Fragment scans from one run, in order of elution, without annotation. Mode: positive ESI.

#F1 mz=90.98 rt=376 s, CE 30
[56.966,100.0];[79.019,9.2];[88.024,13.5]

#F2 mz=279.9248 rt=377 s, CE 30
[84.961,35.9];[149.024,18.3];[200.920,37.3];[216.251,16.5];[218.929,97.8];[221.863,17.2];[228.914,67.0];[237.908,20.7];[238.938,34.0];[239.862,19.7];[246.924,100.0];[274.919,28.4]

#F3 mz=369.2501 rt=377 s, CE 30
[84.082,19.5];[241.155,13.4];[275.216,8.9];[369.252,100.0]

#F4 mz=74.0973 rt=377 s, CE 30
[50.027,2.3];[55.055,21.6];[55.847,1.8];[56.051,15.8];[56.058,13.3];[57.034,12.0];[57.052,1.8];[57.071,3.7];[58.030,4.5];[59.522,3.4];[60.022,2.2];[68.467,1.8];[71.030,3.7];[74.097,100.0]

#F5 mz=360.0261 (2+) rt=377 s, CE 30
[59.631,15.9];[103.426,17.5];[104.709,17.6];[108.386,15.7];[123.055,17.5];[136.062,100.0];[165.770,19.9];[267.697,21.2];[520.983,18.7];[625.025,19.5]

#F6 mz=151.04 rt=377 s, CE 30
[84.960,2.9];[86.993,2.1];[97.008,9.1];[99.004,31.8];[100.025,10.8];[105.004,11.9];[118.035,17.9];[122.020,100.0];[123.015,2.7];[123.023,5.3];[126.999,2.1];[128.020,42.1];[129.021,2.2];[132.004,6.3];[146.030,17.0]

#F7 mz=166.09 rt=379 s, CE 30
[84.960,48.9];[102.971,10.5];[103.055,2.7];[120.081,100.0];[120.981,3.6];[121.085,7.1];[131.050,3.2];[143.997,2.9];[166.086,3.3]

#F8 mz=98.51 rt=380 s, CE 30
[56.966,100.0];[60.045,2.1];[71.050,3.6];[72.938,9.5];[77.999,3.0];[79.019,25.3];[87.005,95.7];[88.005,6.4];[88.024,47.5];[90.948,5.8];[96.010,28.6]

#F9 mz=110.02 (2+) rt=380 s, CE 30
[56.966,17.7];[67.511,7.0];[76.516,14.2];[77.999,2.5];[79.019,12.7];[85.521,6.8];[86.007,2.5];[86.506,3.3];[87.005,100.0];[87.506,6.6];[88.005,7.0];[88.024,23.0];[96.010,27.8];[97.010,15.1];[97.029,4.4];[113.964,19.0];[115.964,3.6];[131.974,20.2]

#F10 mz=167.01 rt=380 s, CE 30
[84.960,26.3];[102.971,3.3];[103.055,2.8];[120.081,100.0];[121.085,16.2];[131.049,2.9]

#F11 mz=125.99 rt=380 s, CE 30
[53.039,4.5];[56.966,13.3];[81.034,22.5];[84.045,4.4];[84.960,100.0];[91.011,2.9];[99.004,2.7];[102.971,27.5];[109.029,59.6];[120.981,15.1]

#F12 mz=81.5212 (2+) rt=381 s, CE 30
[56.966,100.0];[58.505,4.3];[59.522,30.4];[67.511,32.6];[68.527,12.7];[71.030,60.9];[76.516,47.3];[85.521,8.7];[88.024,5.3];[100.025,4.4];[118.035,6.0]

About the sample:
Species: Zea mays
Acquired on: Thermo Q Exactive Orbitrap
Treatment: control temperature (normal day / normal night)
Time: 16 days after pollination
Material: Maize kernel
Method: positive mode
Sample: chromatography: Reversed phase; ACE Excel 2 C18-PFP (100 x 2.1mm, 2um)
Title: 2014 Biotron Experiment Metabolites
